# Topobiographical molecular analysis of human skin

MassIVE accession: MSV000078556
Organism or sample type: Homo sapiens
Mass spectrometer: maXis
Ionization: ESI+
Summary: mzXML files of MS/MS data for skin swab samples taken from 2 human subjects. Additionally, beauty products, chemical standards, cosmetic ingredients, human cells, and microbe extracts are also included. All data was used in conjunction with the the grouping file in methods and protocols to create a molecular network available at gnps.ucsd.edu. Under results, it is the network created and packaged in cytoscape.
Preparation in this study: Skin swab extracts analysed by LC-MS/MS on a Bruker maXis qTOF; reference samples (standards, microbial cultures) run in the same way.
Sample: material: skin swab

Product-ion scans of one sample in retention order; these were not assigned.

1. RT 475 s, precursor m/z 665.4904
+ (≤ 5 %): 145.0908,200.1697,303.2132,337.3111,517.4078,649.4831 | ++ (5–30 %): 172.1452,199.1686,228.2047,309.2813,311.2928,333.2223,516.4022,559.4182,662.4207,662.4885 | +++ (> 30 %): 171.1375,227.1993

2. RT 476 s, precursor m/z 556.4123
+ (≤ 5 %): 166.0899,177.1125,199.1267,199.1651,232.1293,243.1502,252.1652,267.2689,406.2441,547.8896,550.3716,550.8764 | ++ (5–30 %): 133.0858,221.1371,312.2978,313.3029,548.3934 | +++ (> 30 %): 311.2946

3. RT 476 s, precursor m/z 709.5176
+ (≤ 5 %): 133.0875,145.0836,177.1123,271.1907,289.1992,311.3019,321.2246,337.3133,421.2738,515.3933,665.4875,705.4466,706.4410 | ++ (5–30 %): 172.1414,199.1687,228.2047 | +++ (> 30 %): 171.1380,227.2007

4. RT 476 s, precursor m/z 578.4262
++ (5–30 %): 133.0851,155.0977,177.1142,188.1148,199.1241,335.1205,361.7089,569.9067,570.4073,570.9099,572.3776,572.9020,574.4343,575.4363,576.4378 | +++ (> 30 %): 311.2921,312.2986,578.4193

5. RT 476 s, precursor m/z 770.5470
+ (≤ 5 %): 145.1243,221.1391,580.3973,659.4381,687.4587 | ++ (5–30 %): 109.1019,133.0861,143.1064,172.1431,177.1136,228.2020,256.2316,753.5342,754.5349,756.5427 | +++ (> 30 %): 171.1377,227.2006,255.2323

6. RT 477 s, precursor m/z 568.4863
+ (≤ 5 %): 265.1643,269.2871,283.1758,309.1944,310.2810,311.2929,328.2059,358.3454,553.4576 | ++ (5–30 %): 133.0862,177.1130,221.1377,313.3102,327.2026,357.3336 | +++ (> 30 %): 551.4517,552.4549,568.4781

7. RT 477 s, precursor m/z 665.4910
+ (≤ 5 %): 109.1013,133.0882,145.0882,271.1902,310.2851,333.2264,333.2671,345.2613,516.3975 | ++ (5–30 %): 172.1404,199.1688,228.2042,309.2793,389.2852,515.3938,665.4825 | +++ (> 30 %): 171.1381,227.2010

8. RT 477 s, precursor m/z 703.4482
+ (≤ 5 %): 133.0850,171.1408,189.0022,189.1088,195.1187,281.7856,283.1790,310.2892,339.3240,374.2317,456.2912,463.2655,539.1352,575.0712,693.1445,700.5228 | ++ (5–30 %): 265.1645 | +++ (> 30 %): 703.4381

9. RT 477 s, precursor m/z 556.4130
++ (5–30 %): 133.0840,142.0915,255.2345,295.7068,312.2957,374.8294,453.3317,478.1854,546.8952,547.8937,548.3959,549.4787,549.8702,550.3755,550.8734,553.4916 | +++ (> 30 %): 311.2944,556.4083

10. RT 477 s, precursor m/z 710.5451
++ (5–30 %): 133.0840,143.1064,145.0836,172.1403,177.1124,199.1707,228.2073,255.2335,256.2389,333.2324,337.3116,643.4455,664.1935,665.4871,691.9411 | +++ (> 30 %): 171.1387,227.2006,710.5419

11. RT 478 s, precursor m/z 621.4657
+ (≤ 5 %): 109.1010,133.0839,145.0864,173.1413,200.1724,289.1998,309.2826,311.2945,339.3348,345.2636,389.2880,515.3956,621.4619 | ++ (5–30 %): 172.1401,199.1689,228.2049 | +++ (> 30 %): 171.1377,227.2005

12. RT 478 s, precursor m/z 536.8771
++ (5–30 %): 109.0975,199.1684,312.3014,312.3515,313.2997,393.2526,526.3745,526.4872,526.8805,528.8633,529.3614,534.5742 | +++ (> 30 %): 311.2958,525.8742,528.3563,534.3900,534.8914,536.8701
